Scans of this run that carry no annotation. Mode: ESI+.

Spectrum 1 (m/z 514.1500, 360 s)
Peak m/z INTENSITY
1 434.1935 77
2 452.1396 64
3 468.2215 107
4 470.1427 156
5 478.1324 289
6 479.0504 180
7 495.3880 280
8 496.1004 1000
9 497.1117 393
10 504.9018 87

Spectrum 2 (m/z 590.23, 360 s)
Peak m/z INTENSITY
1 528.1666 127
2 545.2180 72
3 546.1057 194
4 553.2673 89
5 553.9791 131
6 554.9507 187
7 571.0438 97
8 572.1529 1000
9 573.0084 382
10 573.9120 75

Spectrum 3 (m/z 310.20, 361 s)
Peak m/z INTENSITY
1 123.9406 74
2 250.0338 106
3 263.0360 47
4 264.1281 206
5 266.1163 178
6 267.1424 38
7 274.1870 82
8 282.0657 55
9 292.1492 1000
10 293.1685 125

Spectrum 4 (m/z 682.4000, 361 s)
Peak m/z INTENSITY
1 547.0800 60
2 593.1724 62
3 602.0623 56
4 603.0600 69
5 637.9431 59
6 646.1910 188
7 647.1002 62
8 664.2419 1000
9 665.1599 369
10 672.4573 98

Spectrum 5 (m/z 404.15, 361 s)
Peak m/z INTENSITY
1 341.1213 70
2 342.2048 82
3 344.0903 71
4 358.1618 71
5 360.1858 164
6 368.0233 99
7 368.9349 141
8 386.1103 1000
9 387.0809 367
10 394.7771 63

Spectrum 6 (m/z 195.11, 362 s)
Peak m/z INTENSITY
1 69.8908 1000
2 88.9655 98
3 133.1603 63
4 137.9974 118
5 149.0304 103
6 151.0369 101
7 152.9833 86
8 166.9534 81
9 177.0059 450
10 177.9645 121

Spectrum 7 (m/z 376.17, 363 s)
Peak m/z INTENSITY
1 163.0782 83
2 312.0995 98
3 330.1647 124
4 331.1584 96
5 332.2007 199
6 340.1787 117
7 341.0310 157
8 357.1644 117
9 358.0884 1000
10 359.0218 392

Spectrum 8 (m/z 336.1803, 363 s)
Peak m/z INTENSITY
1 272.1084 118
2 274.1945 105
3 276.2206 63
4 290.2221 136
5 292.1487 161
6 300.1333 155
7 301.0143 65
8 308.1747 62
9 318.1320 1000
10 319.0967 208

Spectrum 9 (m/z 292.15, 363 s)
Peak m/z INTENSITY
1 220.2137 139
2 228.1416 151
3 230.0844 97
4 233.1065 187
5 246.0639 170
6 248.1227 167
7 256.0818 126
8 264.1088 121
9 274.0788 1000
10 275.0788 267

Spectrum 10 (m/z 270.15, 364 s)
Peak m/z INTENSITY
1 209.0670 40
2 210.1759 75
3 223.9951 92
4 224.9957 41
5 226.0972 82
6 234.0984 62
7 238.1110 37
8 242.1042 44
9 252.0741 637
10 253.0810 1000

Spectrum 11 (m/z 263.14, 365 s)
Peak m/z INTENSITY
1 166.0891 43
2 203.0696 61
3 217.0688 146
4 218.1283 47
5 219.0869 69
6 221.0625 46
7 235.0854 43
8 244.1025 77
9 245.0742 1000
10 246.0500 111

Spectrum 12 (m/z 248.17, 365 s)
Peak m/z INTENSITY
1 187.9860 57
2 202.1050 131
3 203.1635 62
4 204.0620 165
5 205.1076 77
6 206.0073 128
7 220.0617 134
8 230.0860 1000
9 230.9870 209
10 238.8176 74

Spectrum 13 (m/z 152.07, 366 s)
Peak m/z INTENSITY
1 82.9170 427
2 89.9102 39
3 95.9782 37
4 109.8904 1000
5 110.8921 151
6 111.9406 46
7 123.9238 272
8 125.1088 86
9 133.9856 316
10 134.9194 141

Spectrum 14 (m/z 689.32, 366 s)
Peak m/z INTENSITY
1 609.2054 119
2 627.1349 134
3 629.2811 100
4 643.2153 78
5 645.0231 185
6 653.1400 175
7 670.6334 279
8 671.2218 1000
9 672.2347 308
10 679.7559 89

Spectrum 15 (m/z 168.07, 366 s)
Peak m/z INTENSITY
1 98.0436 31
2 108.9123 36
3 111.9168 41
4 121.9467 67
5 123.8879 54
6 125.9071 1000
7 138.0368 39
8 140.0245 118
9 149.9619 563
10 150.9938 73

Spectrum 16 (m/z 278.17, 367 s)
Peak m/z INTENSITY
1 216.1917 89
2 217.1031 89
3 218.1377 90
4 232.1089 303
5 234.1492 142
6 235.0708 161
7 246.0345 94
8 250.0813 91
9 260.0135 1000
10 261.1300 197

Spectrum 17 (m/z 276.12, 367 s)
Peak m/z INTENSITY
1 216.1496 132
2 217.0746 133
3 218.0583 174
4 230.0837 517
5 231.1030 88
6 232.0307 178
7 247.9811 116
8 257.1272 98
9 258.1436 1000
10 259.0234 176

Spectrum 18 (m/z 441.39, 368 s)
Peak m/z INTENSITY
1 379.1185 58
2 395.1133 158
3 396.1346 76
4 397.1848 113
5 398.2000 74
6 405.1148 193
7 406.2276 77
8 423.0659 1000
9 424.0950 433
10 425.1278 55

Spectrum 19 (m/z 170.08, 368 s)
Peak m/z INTENSITY
1 109.8434 106
2 111.0403 59
3 111.9389 36
4 123.8398 90
5 125.9292 39
6 126.9132 36
7 127.9278 433
8 141.9199 169
9 151.9996 1000
10 153.0178 89

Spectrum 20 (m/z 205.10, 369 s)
Peak m/z INTENSITY
1 159.1172 96
2 161.0029 48
3 161.8877 39
4 163.1579 75
5 177.0543 165
6 183.0451 28
7 187.0185 376
8 188.0181 1000
9 190.0334 41
10 195.7818 33

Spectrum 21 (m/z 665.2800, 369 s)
Peak m/z INTENSITY
1 298.2805 56
2 387.2765 391
3 505.1745 101
4 576.1271 479
5 593.0133 75
6 621.1010 177
7 629.2844 89
8 647.2026 1000
9 648.1197 271
10 655.9348 131

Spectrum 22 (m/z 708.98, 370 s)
Peak m/z INTENSITY
1 646.1071 161
2 647.1197 234
3 654.8522 243
4 665.0930 243
5 671.8406 160
6 673.1371 436
7 690.1851 871
8 691.1865 1000
9 692.0858 170
10 699.8436 171

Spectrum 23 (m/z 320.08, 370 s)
Peak m/z INTENSITY
1 230.0493 206
2 246.0166 98
3 248.0678 105
4 258.0550 113
5 266.0502 95
6 274.1278 158
7 276.0898 182
8 284.1142 175
9 302.0692 1000
10 303.0649 155

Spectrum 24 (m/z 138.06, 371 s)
Peak m/z INTENSITY
1 68.9042 93
2 71.8831 82
3 81.9970 111
4 95.9141 1000
5 97.0906 312
6 97.9919 72
7 109.8687 671
8 111.0498 229
9 119.8564 606
10 120.9920 252

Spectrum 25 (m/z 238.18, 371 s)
Peak m/z INTENSITY
1 138.1408 55
2 164.1374 73
3 168.1501 58
4 178.0583 369
5 191.9936 185
6 194.0279 79
7 196.0520 81
8 210.1660 150
9 220.0643 1000
10 221.0040 273

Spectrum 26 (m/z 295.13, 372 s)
Peak m/z INTENSITY
1 147.1112 85
2 233.1714 95
3 248.1170 79
4 249.1372 150
5 250.1016 106
6 251.1030 135
7 263.1594 92
8 276.0851 428
9 277.0984 1000
10 277.9595 156

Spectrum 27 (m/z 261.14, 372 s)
Peak m/z INTENSITY
1 85.9921 227
2 131.9957 1000
3 198.0636 51
4 215.1584 113
5 216.1120 51
6 217.1084 86
7 219.0786 155
8 242.1263 52
9 243.0577 387
10 244.0722 396

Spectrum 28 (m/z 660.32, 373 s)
Peak m/z INTENSITY
1 495.1474 198
2 552.4061 145
3 555.1943 179
4 564.3891 166
5 623.7923 151
6 625.0642 161
7 642.1488 1000
8 643.0442 560
9 651.3526 489
10 651.9496 179

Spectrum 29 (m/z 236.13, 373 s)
Peak m/z INTENSITY
1 176.1122 72
2 178.1566 79
3 190.0029 434
4 192.0436 159
5 193.0837 65
6 193.9995 72
7 200.0165 70
8 207.9744 102
9 218.0579 1000
10 219.1011 119

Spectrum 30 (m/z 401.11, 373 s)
Peak m/z INTENSITY
1 338.0455 57
2 339.1582 86
3 355.2828 127
4 356.1916 92
5 357.1216 156
6 365.1545 161
7 366.0771 58
8 382.1828 187
9 383.1137 1000
10 384.0457 277

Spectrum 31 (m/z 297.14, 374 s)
Peak m/z INTENSITY
1 234.2473 33
2 237.0423 31
3 250.2690 32
4 251.0863 68
5 253.1210 60
6 261.1074 58
7 269.1475 29
8 278.2073 116
9 279.0487 1000
10 280.0620 120

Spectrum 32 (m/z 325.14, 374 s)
Peak m/z INTENSITY
1 263.1693 50
2 268.1005 540
3 269.1607 210
4 279.0966 86
5 280.0864 57
6 281.1838 81
7 289.0169 66
8 306.2884 154
9 307.0732 1000
10 308.0679 143

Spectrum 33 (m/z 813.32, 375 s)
Peak m/z INTENSITY
1 472.3687 110
2 534.6539 89
3 630.6705 78
4 722.2504 79
5 730.3173 99
6 744.0054 226
7 758.1082 106
8 769.1351 235
9 782.4094 181
10 795.1019 1000

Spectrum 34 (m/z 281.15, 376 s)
Peak m/z INTENSITY
1 147.0674 990
2 165.0443 175
3 222.0480 74
4 235.0680 139
5 236.0334 67
6 237.1098 121
7 245.0930 117
8 262.2663 235
9 263.1320 1000
10 264.1100 172

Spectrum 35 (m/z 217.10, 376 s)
Peak m/z INTENSITY
1 144.0570 109
2 144.9913 299
3 171.0456 43
4 172.9846 1000
5 188.9899 31
6 199.0755 119
7 200.0456 28

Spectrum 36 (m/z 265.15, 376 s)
Peak m/z INTENSITY
1 119.9352 336
2 201.0944 71
3 205.0519 62
4 219.0725 170
5 220.0996 40
6 221.0471 140
7 229.1102 57
8 233.0593 51
9 247.0186 1000
10 248.0081 90

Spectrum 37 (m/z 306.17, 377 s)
Peak m/z INTENSITY
1 232.1593 72
2 244.0435 104
3 246.1017 107
4 260.0342 214
5 261.1044 138
6 262.0474 209
7 270.0690 89
8 287.2651 228
9 288.1259 1000
10 289.1828 306

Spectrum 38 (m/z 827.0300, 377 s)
Peak m/z INTENSITY
1 593.3195 210
2 632.5402 268
3 737.3295 196
4 765.1888 191
5 778.3263 216
6 791.2539 332
7 791.9641 230
8 808.1135 707
9 808.6646 425
10 809.2064 1000

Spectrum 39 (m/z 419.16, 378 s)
Peak m/z INTENSITY
1 357.1107 111
2 373.0262 165
3 374.0823 72
4 375.0944 189
5 383.2323 66
6 384.0175 104
7 400.2207 172
8 401.1107 1000
9 402.0980 348
10 409.8480 161

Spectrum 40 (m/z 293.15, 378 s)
Peak m/z INTENSITY
1 246.1297 96
2 247.1425 319
3 248.1603 117
4 249.1800 166
5 257.1013 103
6 265.1403 94
7 274.1251 262
8 275.0457 1000
9 276.1039 213
10 293.1457 303

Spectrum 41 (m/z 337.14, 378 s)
Peak m/z INTENSITY
1 275.1130 78
2 276.1116 48
3 276.9682 48
4 291.0378 100
5 292.0216 45
6 293.0853 97
7 301.2069 79
8 318.1166 160
9 319.1145 1000
10 320.1370 187

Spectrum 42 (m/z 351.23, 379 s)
Peak m/z INTENSITY
1 289.1620 65
2 290.1909 431
3 291.0963 49
4 305.1049 112
5 306.1573 56
6 307.2240 115
7 315.0594 84
8 323.0927 62
9 333.1171 1000
10 334.1273 236

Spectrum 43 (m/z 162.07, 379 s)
Peak m/z INTENSITY
1 118.9009 416
2 119.8972 1000
3 125.9394 24
4 133.8746 24
5 137.8336 54
6 143.9252 43

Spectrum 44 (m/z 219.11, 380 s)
Peak m/z INTENSITY
1 129.9779 379
2 131.9550 369
3 173.0096 164
4 175.0731 250
5 177.0118 266
6 187.9885 1000
7 191.0468 181
8 200.0839 122
9 201.0016 776
10 202.0207 146

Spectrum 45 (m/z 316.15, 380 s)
Peak m/z INTENSITY
1 216.0805 43
2 234.1116 65
3 254.1923 76
4 262.9584 85
5 270.1190 121
6 272.0757 109
7 280.0909 138
8 288.1228 50
9 298.1321 1000
10 299.0075 161

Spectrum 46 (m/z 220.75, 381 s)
Peak m/z INTENSITY
1 174.0924 118
2 175.0737 167
3 176.0692 170
4 177.0649 148
5 178.0160 105
6 192.0589 102
7 193.1094 119
8 201.9941 828
9 203.0094 1000
10 204.0182 104

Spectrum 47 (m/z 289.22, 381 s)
Peak m/z INTENSITY
1 113.9320 137
2 198.0875 452
3 203.0057 244
4 230.1143 408
5 230.9995 198
6 243.0855 193
7 245.0772 230
8 246.2290 143
9 271.1064 1000
10 272.0632 428

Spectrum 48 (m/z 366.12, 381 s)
Peak m/z INTENSITY
1 303.1856 52
2 304.1103 79
3 306.2253 62
4 320.1048 144
5 321.1199 91
6 322.0710 150
7 330.1313 87
8 347.1703 390
9 348.1629 1000
10 349.1096 273

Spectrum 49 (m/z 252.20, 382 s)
Peak m/z INTENSITY
1 178.1361 1000
2 191.9718 56
3 206.0087 77
4 208.1178 67
5 216.0211 51
6 220.0835 31
7 224.2609 49
8 234.1110 740
9 235.1020 123
10 243.2856 33

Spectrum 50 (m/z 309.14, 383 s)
Peak m/z INTENSITY
1 247.0736 70
2 248.1260 81
3 262.1633 61
4 263.0910 97
5 264.1611 78
6 265.1262 84
7 273.1660 182
8 290.1185 327
9 291.1176 1000
10 292.0551 185

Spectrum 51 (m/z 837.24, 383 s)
Peak m/z INTENSITY
1 666.6826 183
2 706.3557 147
3 725.0312 182
4 773.0061 173
5 775.2711 213
6 793.1158 188
7 801.5148 218
8 818.2194 150
9 818.8439 237
10 819.4507 1000

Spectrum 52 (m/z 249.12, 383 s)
Peak m/z INTENSITY
1 203.1057 117
2 204.0991 61
3 205.1235 151
4 206.0945 241
5 206.9572 113
6 221.0962 58
7 230.0677 95
8 231.0756 1000
9 232.1252 96
10 240.0907 58

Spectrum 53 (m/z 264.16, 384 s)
Peak m/z INTENSITY
1 204.0848 31
2 215.0679 382
3 218.1024 81
4 220.1657 29
5 228.0958 23
6 236.1007 36
7 244.1785 33
8 246.0328 1000
9 247.0836 62

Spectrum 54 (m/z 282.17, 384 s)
Peak m/z INTENSITY
1 208.1814 90
2 222.1982 116
3 236.1678 138
4 238.0969 119
5 246.1080 79
6 254.0813 86
7 263.0888 67
8 264.0906 1000
9 265.1463 140
10 272.7442 85

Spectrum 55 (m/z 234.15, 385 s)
Peak m/z INTENSITY
1 160.0736 94
2 170.9614 58
3 174.0316 111
4 188.0198 193
5 190.1075 200
6 191.0042 158
7 192.1026 411
8 206.0874 170
9 216.0522 1000
10 217.0954 171

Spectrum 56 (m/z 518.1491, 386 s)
Peak m/z INTENSITY
1 438.3374 60
2 458.9818 63
3 472.1826 173
4 473.3663 65
5 474.1920 196
6 482.1722 273
7 483.0138 267
8 499.2220 152
9 500.1654 1000
10 501.0768 392

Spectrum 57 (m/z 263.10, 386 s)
Peak m/z INTENSITY
1 213.0679 65
2 217.0733 104
3 218.1276 46
4 219.1619 65
5 220.9440 39
6 233.1446 67
7 235.0969 58
8 244.0819 1000
9 245.1120 849
10 245.9800 48

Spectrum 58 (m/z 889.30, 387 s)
Peak m/z INTENSITY
1 555.1611 378
2 700.7725 298
3 806.8050 285
4 807.4258 285
5 813.1636 231
6 826.7499 380
7 852.1513 359
8 853.2093 357
9 871.2271 1000
10 871.7690 336

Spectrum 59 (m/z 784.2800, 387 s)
Peak m/z INTENSITY
1 682.3335 150
2 730.0413 158
3 738.2847 196
4 740.1924 248
5 748.2112 164
6 749.1303 249
7 753.3832 158
8 766.1404 1000
9 767.1846 152
10 774.9351 286

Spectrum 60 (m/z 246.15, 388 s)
Peak m/z INTENSITY
1 85.9273 214
2 187.0598 121
3 200.1907 234
4 201.0794 108
5 202.0607 128
6 215.0437 263
7 218.0418 129
8 228.0626 1000
9 228.9925 298
10 237.1318 137

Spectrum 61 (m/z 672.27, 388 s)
Peak m/z INTENSITY
1 522.2867 78
2 554.1793 333
3 572.2332 597
4 610.2432 258
5 618.1711 92
6 628.4554 141
7 636.3063 175
8 653.4113 136
9 654.1578 1000
10 655.2168 249

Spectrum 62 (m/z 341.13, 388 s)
Peak m/z INTENSITY
1 212.0788 43
2 281.0450 45
3 295.0708 93
4 295.9753 69
5 297.0862 123
6 305.1221 135
7 305.9878 42
8 322.2283 227
9 323.1317 1000
10 324.1049 226

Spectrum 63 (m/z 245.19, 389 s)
Peak m/z INTENSITY
1 85.9044 1000
2 131.9547 127
3 199.0771 368
4 200.0671 108
5 201.0336 222
6 202.9826 97
7 217.0256 84
8 227.0273 875
9 227.9958 157
10 235.8809 155

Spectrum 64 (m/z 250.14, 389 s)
Peak m/z INTENSITY
1 178.0007 29
2 190.0996 44
3 192.1114 32
4 204.0877 64
5 206.0924 57
6 208.0542 36
7 215.0659 302
8 231.1480 62
9 232.1429 1000
10 233.0591 63

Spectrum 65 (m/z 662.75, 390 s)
Peak m/z INTENSITY
1 599.1340 107
2 615.8452 87
3 618.2704 145
4 619.0563 191
5 626.1485 194
6 626.9125 273
7 627.5933 87
8 644.1009 1000
9 645.1052 907
10 653.5485 73

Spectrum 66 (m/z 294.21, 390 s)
Peak m/z INTENSITY
1 192.0524 47
2 220.1174 53
3 232.1074 59
4 234.1425 98
5 236.1768 58
6 248.0500 148
7 250.1335 153
8 258.0587 86
9 276.0970 1000
10 277.0916 137

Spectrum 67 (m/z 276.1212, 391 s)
Peak m/z INTENSITY
1 204.1108 82
2 215.9605 123
3 230.1055 184
4 232.0648 319
5 240.1728 71
6 248.1405 85
7 257.1742 123
8 258.1072 1000
9 259.0403 130
10 266.9730 90

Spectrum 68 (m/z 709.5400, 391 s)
Peak m/z INTENSITY
1 460.0860 55
2 628.9144 50
3 663.2228 99
4 665.1559 270
5 673.1050 278
6 691.1241 1000
7 691.7571 96
8 692.2656 382
9 693.0034 75
10 700.5236 145

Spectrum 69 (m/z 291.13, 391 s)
Peak m/z INTENSITY
1 229.0921 114
2 230.1106 67
3 231.0385 81
4 245.0422 102
5 246.1651 101
6 247.1227 161
7 262.9582 67
8 272.1124 339
9 273.0824 1000
10 274.0852 186

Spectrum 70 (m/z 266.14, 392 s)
Peak m/z INTENSITY
1 178.0708 51
2 204.2287 33
3 206.1306 109
4 207.1601 41
5 220.0292 150
6 222.0169 78
7 230.0699 64
8 238.0801 59
9 248.0829 1000
10 249.0997 62

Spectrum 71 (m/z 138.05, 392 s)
Peak m/z INTENSITY
1 84.0965 100
2 95.1252 122
3 96.0193 666
4 96.9686 97
5 108.0199 134
6 108.9783 141
7 109.9121 785
8 120.0144 798
9 120.9746 291
10 138.0506 1000

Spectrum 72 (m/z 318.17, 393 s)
Peak m/z INTENSITY
1 173.0615 70
2 256.2075 99
3 258.2721 82
4 272.1862 122
5 273.1169 60
6 274.2680 215
7 282.0446 125
8 290.1432 88
9 300.1393 1000
10 301.0269 241

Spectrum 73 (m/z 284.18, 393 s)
Peak m/z INTENSITY
1 95.9431 74
2 139.9539 122
3 158.0180 1000
4 170.1569 149
5 224.2605 93
6 238.1039 94
7 240.2080 75
8 266.0045 667
9 267.1815 98
10 284.1805 158

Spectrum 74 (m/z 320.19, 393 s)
Peak m/z INTENSITY
1 230.0525 77
2 232.0703 57
3 246.0501 60
4 258.1450 66
5 260.1046 63
6 274.0867 102
7 276.1252 188
8 284.0941 77
9 302.0386 1000
10 303.0463 203

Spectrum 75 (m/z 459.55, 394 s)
Peak m/z INTENSITY
1 397.1571 122
2 413.1108 116
3 414.1613 136
4 415.1866 237
5 416.1566 138
6 423.0676 192
7 424.0419 203
8 441.0721 1000
9 442.1449 886
10 443.0214 88

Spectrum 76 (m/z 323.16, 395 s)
Peak m/z INTENSITY
1 261.1814 77
2 262.0369 40
3 263.1055 59
4 277.1009 111
5 279.1762 116
6 286.9995 69
7 291.1938 42
8 295.1307 45
9 305.1277 1000
10 306.0734 136

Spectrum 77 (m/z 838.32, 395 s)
Peak m/z INTENSITY
1 455.3535 84
2 616.4755 94
3 687.9420 116
4 749.7183 93
5 758.5794 94
6 776.3513 89
7 794.3303 160
8 802.2062 233
9 820.1824 1000
10 829.4648 106

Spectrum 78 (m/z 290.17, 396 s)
Peak m/z INTENSITY
1 186.0463 88
2 228.0412 71
3 230.0506 95
4 244.1059 206
5 245.2927 85
6 246.2160 151
7 254.2006 75
8 262.1262 82
9 272.0710 1000
10 273.1361 219

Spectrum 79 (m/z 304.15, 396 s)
Peak m/z INTENSITY
1 244.1889 120
2 245.0690 104
3 258.0864 185
4 259.1364 114
5 260.1646 184
6 276.1784 128
7 285.1736 118
8 286.0872 1000
9 287.0617 231
10 304.1494 718

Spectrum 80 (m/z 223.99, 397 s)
Peak m/z INTENSITY
1 162.9998 83
2 164.0378 100
3 165.1296 65
4 177.1176 114
5 177.9755 178
6 179.1313 71
7 196.0442 127
8 205.0480 483
9 206.0284 1000
10 207.0741 68

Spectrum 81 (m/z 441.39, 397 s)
Peak m/z INTENSITY
1 379.1988 66
2 380.2069 58
3 395.0465 143
4 396.1515 89
5 397.1841 145
6 398.1111 54
7 405.0707 136
8 406.0696 56
9 423.1231 1000
10 424.1302 427

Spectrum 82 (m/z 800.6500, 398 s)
Peak m/z INTENSITY
1 400.1432 85
2 663.3306 118
3 738.2991 89
4 751.8635 111
5 756.3425 110
6 761.1044 118
7 764.0500 137
8 764.9884 100
9 782.0555 1000
10 783.0307 383

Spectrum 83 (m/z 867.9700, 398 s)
Peak m/z INTENSITY
1 426.7549 259
2 601.9073 286
3 795.5057 301
4 821.0293 501
5 823.3046 818
6 831.0674 432
7 848.8145 838
8 849.3832 1000
9 849.9760 650
10 858.3945 293

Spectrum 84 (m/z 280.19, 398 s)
Peak m/z INTENSITY
1 165.0195 118
2 218.2720 54
3 220.0610 93
4 234.1252 164
5 236.1868 141
6 244.1081 81
7 252.1516 39
8 262.1370 1000
9 262.9849 109
10 270.9112 40

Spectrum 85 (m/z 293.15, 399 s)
Peak m/z INTENSITY
1 231.1007 178
2 233.1725 33
3 247.1436 126
4 248.1317 65
5 249.1769 383
6 257.0654 32
7 274.2348 166
8 275.0565 1000
9 276.1269 119
10 284.1493 33

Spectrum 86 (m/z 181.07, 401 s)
Peak m/z INTENSITY
1 123.9463 1000
2 134.9422 56
3 136.0056 25
4 136.9899 38
5 138.9909 119
6 141.9868 30
7 148.8675 37
8 153.0128 81
9 162.9401 393
10 164.0246 159

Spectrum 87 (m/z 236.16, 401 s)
Peak m/z INTENSITY
1 176.1162 254
2 178.0697 61
3 180.1298 47
4 190.0796 183
5 192.1647 144
6 194.1342 141
7 206.1680 129
8 208.0707 99
9 218.0683 1000
10 218.9620 95

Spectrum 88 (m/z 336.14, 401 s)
Peak m/z INTENSITY
1 120.9911 125
2 204.0395 191
3 274.2082 91
4 282.1033 84
5 290.2077 144
6 292.1724 125
7 300.1663 119
8 308.1218 81
9 318.1387 1000
10 319.0304 153

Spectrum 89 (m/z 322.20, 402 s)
Peak m/z INTENSITY
1 236.0706 148
2 250.1005 70
3 260.1213 79
4 262.1095 94
5 276.0002 153
6 278.0272 213
7 286.1309 303
8 294.2754 64
9 304.1034 1000
10 305.0861 220

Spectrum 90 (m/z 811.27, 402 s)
Peak m/z INTENSITY
1 332.7646 91
2 620.1120 110
3 665.0358 69
4 767.1399 272
5 771.1518 86
6 792.1818 99
7 793.0544 1000
8 794.0813 159
9 799.3030 77
10 811.2687 150

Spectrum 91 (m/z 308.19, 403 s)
Peak m/z INTENSITY
1 175.1266 72
2 245.1945 169
3 246.1482 85
4 248.1569 144
5 262.0706 160
6 264.0867 140
7 272.0236 86
8 289.1092 149
9 290.1635 1000
10 291.0959 224

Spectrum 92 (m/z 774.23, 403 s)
Peak m/z INTENSITY
1 694.1774 444
2 712.4291 288
3 730.3918 298
4 738.0710 391
5 751.9642 200
6 755.5626 1000
7 756.2128 978
8 756.8802 254
9 762.8962 400
10 764.8229 640

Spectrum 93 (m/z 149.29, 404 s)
Peak m/z INTENSITY
1 92.8631 190
2 103.0300 135
3 104.9514 125
4 106.9291 719
5 107.9999 186
6 109.1189 119
7 120.9491 1000
8 130.9058 568
9 131.8828 198
10 133.8883 136

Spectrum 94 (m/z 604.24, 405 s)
Peak m/z INTENSITY
1 514.1238 55
2 542.2546 72
3 558.2368 73
4 560.1819 189
5 561.1423 74
6 568.1097 190
7 569.1342 154
8 586.1412 1000
9 587.2066 238
10 594.6705 115

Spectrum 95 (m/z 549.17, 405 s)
Peak m/z INTENSITY
1 469.2754 49
2 503.1508 71
3 504.0925 155
4 505.1889 190
5 513.0908 144
6 514.1158 62
7 530.2233 345
8 531.1314 1000
9 532.0119 298
10 539.8712 96

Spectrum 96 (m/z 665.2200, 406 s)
Peak m/z INTENSITY
1 542.8300 64
2 601.1845 74
3 602.4441 64
4 620.2108 73
5 621.2797 276
6 629.2510 168
7 646.3284 172
8 647.1241 1000
9 648.2153 230
10 656.1909 91

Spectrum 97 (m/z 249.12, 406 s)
Peak m/z INTENSITY
1 185.1106 21
2 203.1111 21
3 205.0662 30
4 213.0752 26
5 230.0603 22
6 231.0549 1000
7 232.0142 36
8 249.1180 219

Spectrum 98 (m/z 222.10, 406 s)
Peak m/z INTENSITY
1 147.9497 158
2 164.0068 34
3 176.0447 74
4 178.1017 70
5 179.9738 50
6 194.0676 42
7 203.0226 381
8 204.0561 1000
9 205.0284 60
10 207.1612 34

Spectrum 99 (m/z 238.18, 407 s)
Peak m/z INTENSITY
1 138.0680 126
2 150.0172 61
3 178.0974 693
4 192.0421 148
5 193.9685 153
6 195.9849 85
7 210.0388 114
8 220.1125 1000
9 221.0865 110
10 228.9922 73

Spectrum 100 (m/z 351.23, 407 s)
Peak m/z INTENSITY
1 272.0881 83
2 289.1253 43
3 290.1655 225
4 305.1918 92
5 306.1670 51
6 307.1293 119
7 315.1539 87
8 323.0824 44
9 333.1404 1000
10 334.0882 212

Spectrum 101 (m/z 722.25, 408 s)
Peak m/z INTENSITY
1 612.2050 71
2 635.5252 96
3 669.2133 87
4 686.1664 110
5 686.9816 130
6 703.2429 123
7 704.1619 1000
8 705.2257 182
9 710.4056 81
10 712.8046 129

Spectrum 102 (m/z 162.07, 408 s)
Peak m/z INTENSITY
1 118.8974 411
2 119.8850 1000
3 137.9026 40
4 144.0276 40
5 144.8910 28

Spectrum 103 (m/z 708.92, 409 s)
Peak m/z INTENSITY
1 646.1024 144
2 647.2697 135
3 655.0221 226
4 664.1772 345
5 665.2639 123
6 672.1998 282
7 672.9824 208
8 690.1807 1000
9 691.1931 802
10 699.8707 248

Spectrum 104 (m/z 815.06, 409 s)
Peak m/z INTENSITY
1 608.3051 74
2 666.3066 93
3 758.7095 71
4 770.6653 76
5 774.2578 93
6 778.1682 104
7 778.7524 137
8 796.2281 685
9 796.9441 1000
10 805.6548 156

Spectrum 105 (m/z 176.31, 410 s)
Peak m/z INTENSITY
1 129.8549 248
2 134.0383 101
3 134.9621 116
4 140.1029 117
5 148.0767 276
6 153.1162 176
7 157.9397 1000
8 159.0459 166
9 162.0088 116
10 166.9159 78

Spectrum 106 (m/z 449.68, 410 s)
Peak m/z INTENSITY
1 389.1258 103
2 403.0511 104
3 404.1748 111
4 405.1131 191
5 406.1870 165
6 413.1355 127
7 414.0592 165
8 431.1687 1000
9 432.1513 792
10 433.0181 102

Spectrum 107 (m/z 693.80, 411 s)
Peak m/z INTENSITY
1 648.1103 103
2 649.0410 132
3 649.7385 82
4 650.3214 127
5 657.0706 197
6 658.2316 87
7 675.1807 1000
8 676.1166 857
9 684.2093 78
10 684.7885 76

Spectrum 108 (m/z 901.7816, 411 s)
Peak m/z INTENSITY
1 489.1201 172
2 667.4034 143
3 750.6826 149
4 813.2850 298
5 857.2579 227
6 858.1802 161
7 881.7215 288
8 882.8237 564
9 883.4200 1000
10 884.2748 366

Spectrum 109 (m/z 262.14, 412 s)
Peak m/z INTENSITY
1 188.1334 64
2 202.0374 82
3 216.1473 101
4 217.0548 59
5 218.0979 121
6 220.0007 74
7 230.2121 59
8 234.2085 108
9 244.1481 1000
10 245.0645 163

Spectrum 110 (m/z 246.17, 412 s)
Peak m/z INTENSITY
1 143.9789 34
2 157.9910 23
3 174.1053 42
4 187.0619 1000
5 200.0325 65
6 200.9965 58
7 201.9699 38
8 217.9877 36
9 228.0627 188
10 229.0853 49

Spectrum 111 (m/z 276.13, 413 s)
Peak m/z INTENSITY
1 214.0773 113
2 216.1708 96
3 230.1168 267
4 232.0314 204
5 234.1160 87
6 240.0619 98
7 248.1094 119
8 257.1143 122
9 258.1091 1000
10 259.0603 99

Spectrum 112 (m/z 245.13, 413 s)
Peak m/z INTENSITY
1 145.0571 200
2 158.0036 1000
3 184.0565 157
4 185.1130 117
5 199.0269 293
6 200.0573 135
7 201.1098 245
8 227.0606 891
9 228.0560 241
10 235.8872 144

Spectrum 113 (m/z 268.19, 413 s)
Peak m/z INTENSITY
1 123.9697 51
2 176.1649 49
3 194.0896 78
4 206.0719 58
5 208.1230 54
6 222.1164 289
7 224.1738 56
8 236.1298 52
9 250.1566 1000
10 250.9611 88

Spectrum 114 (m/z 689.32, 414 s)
Peak m/z INTENSITY
1 635.2285 132
2 643.3685 129
3 644.3041 126
4 645.2584 198
5 653.2401 139
6 654.1636 109
7 671.1688 1000
8 672.1228 136
9 679.7975 91
10 680.3768 89

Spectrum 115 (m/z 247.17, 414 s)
Peak m/z INTENSITY
1 187.0335 286
2 188.0438 709
3 201.0874 98
4 202.0330 76
5 203.1238 103
6 204.9753 55
7 219.0110 145
8 229.1250 1000
9 230.0360 155
10 238.2334 69

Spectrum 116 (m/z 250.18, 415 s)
Peak m/z INTENSITY
1 190.0114 72
2 204.0539 128
3 206.1030 90
4 208.1027 429
5 214.1517 63
6 220.1134 45
7 222.1751 52
8 232.0465 1000
9 233.0959 323
10 241.0659 42

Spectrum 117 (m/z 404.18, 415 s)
Peak m/z INTENSITY
1 285.0553 188
2 303.1586 205
3 342.1577 79
4 358.1482 120
5 359.2376 245
6 360.1738 180
7 368.1480 99
8 368.9991 122
9 386.1606 1000
10 387.0537 361

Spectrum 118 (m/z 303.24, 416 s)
Peak m/z INTENSITY
1 127.9881 1000
2 152.1137 87
3 230.1238 118
4 243.1806 77
5 257.0912 172
6 258.0946 149
7 259.0698 238
8 275.0994 76
9 285.0492 758
10 286.1375 389

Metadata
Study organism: Coral reef sea water
Acquired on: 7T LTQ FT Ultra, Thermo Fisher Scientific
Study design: Dissolved organic matter in reef seawater was profiled to test how sponge metabolism changes its composition. Seawater entering (inhalant) and exiting (exhalent) two Caribbean sponge species was compared with off reef seawater.
Setting: near-shore hard bottom reef
Treatment: off reef seawater
Material: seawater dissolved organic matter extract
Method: reverse phase LC, positive ESI, FT-ICR
Study: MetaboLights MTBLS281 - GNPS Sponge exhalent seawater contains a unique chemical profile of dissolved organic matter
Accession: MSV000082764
